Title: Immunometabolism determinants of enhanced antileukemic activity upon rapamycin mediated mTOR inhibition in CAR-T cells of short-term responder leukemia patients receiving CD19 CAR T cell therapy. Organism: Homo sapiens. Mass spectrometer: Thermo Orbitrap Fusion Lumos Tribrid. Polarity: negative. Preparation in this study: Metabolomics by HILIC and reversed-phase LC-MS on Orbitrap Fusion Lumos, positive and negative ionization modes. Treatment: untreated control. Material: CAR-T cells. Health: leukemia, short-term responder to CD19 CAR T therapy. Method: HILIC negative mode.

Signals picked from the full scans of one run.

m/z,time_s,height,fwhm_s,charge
118.9695,3,5.6e5,2,-
121.9441,3,5.0e5,3,-
417.3223,3,3.3e5,3,1
135.8948,3,3.1e5,2,-
305.0818,3,2.9e5,2,-
280.9786,3,2.3e5,2,-
154.9283,3,2.2e5,13,-
213.0557,3,2.2e5,2,-
155.8657,3,2.0e5,3,-
319.0946,3,1.8e5,2,-
170.8333,3,1.5e5,2,-
194.9887,3,1.4e5,5,-
313.1915,3,1.2e5,2,-
132.9002,3,1.2e5,5,-
113.9936,3,1.1e5,2,-
198.9755,3,1.0e5,2,-
316.8901,3,1.0e5,2,-
168.8362,3,9.4e4,3,-
128.0353,3,9.3e4,35,-
137.8919,3,8.6e4,5,-
130.9518,3,8.2e4,3,-
124.0074,3,7.3e4,2,-
501.1345,3,6.8e4,2,-
172.8304,3,6.8e4,6,-
177.9034,3,6.1e4,15,-
411.0073,3,6.0e4,3,-
156.9253,3,5.9e4,15,-
86.0248,3,5.7e4,45,-
239.9059,3,5.5e4,6,-
132.9464,3,5.4e4,12,-
181.0256,3,4.6e4,20,-
126.0196,3,4.2e4,38,-
227.2017,4,5.6e5,3,1
156.9909,4,4.3e5,5,-
269.2486,4,3.3e5,5,1
115.0765,4,2.9e5,5,-
151.0708,4,2.5e5,14,-
369.9974,4,2.4e5,19,1
174.8872,4,1.9e5,8,-
387.0263,4,1.9e5,3,-
241.2173,4,1.8e5,4,-
157.1235,4,1.7e5,6,-
143.1077,4,1.6e5,7,-
341.2229,4,1.6e5,2,-
447.2705,4,1.5e5,4,-
419.2393,4,1.3e5,3,-
197.9632,4,1.2e5,4,-
389.2910,4,1.1e5,3,-
146.0248,4,1.1e5,7,-
129.0922,4,1.1e5,7,-
208.9346,4,1.0e5,12,-
199.1704,4,9.6e4,6,-
282.9578,4,9.5e4,2,-
327.9869,4,9.3e4,5,-
322.0690,4,8.6e4,3,-
169.0119,4,8.4e4,5,-
176.8843,4,7.9e4,5,-
215.0513,4,7.8e4,5,-
85.0295,4,7.7e4,42,-
171.1390,4,7.6e4,8,-
283.2459,4,7.6e4,14,-
195.9058,4,7.4e4,12,-
173.0527,4,7.1e4,6,-
278.9873,4,6.8e4,26,-
283.2495,4,6.7e4,6,-
165.0750,4,6.7e4,4,-
170.0071,4,6.3e4,8,-
351.2517,4,6.3e4,3,-
309.2051,4,6.2e4,3,-
71.0138,4,6.2e4,14,-
132.9675,4,5.7e4,3,-
77.0546,4,5.5e4,11,-
312.2992,4,5.3e4,5,-
238.9946,4,5.0e4,3,-
204.9245,4,4.9e4,5,-
264.9681,4,4.7e4,5,-
282.2522,4,4.2e4,5,-
194.9059,5,4.1e5,11,-
178.9727,5,3.5e5,13,-
257.9473,5,2.8e5,21,-
243.9167,5,2.4e5,5,-
379.2521,5,2.1e5,6,-
174.9469,5,1.5e5,13,-
351.2208,5,1.5e5,5,-
372.9720,5,1.4e5,53,-
198.9316,5,1.4e5,7,-
157.0119,5,1.1e5,5,-
157.9708,5,9.3e4,6,-
260.9758,5,8.9e4,10,-
283.2827,5,8.6e4,7,-
146.0459,5,8.1e4,13,-
212.9109,5,7.9e4,14,-
202.9063,5,7.2e4,5,-
124.1219,5,7.0e4,27,-
299.9578,5,6.2e4,47,-
206.0218,5,4.5e4,5,-
161.9136,5,3.6e5,14,-
256.8463,5,1.3e5,6,-
316.9792,5,7.1e4,10,-
231.9437,5,5.1e4,4,-
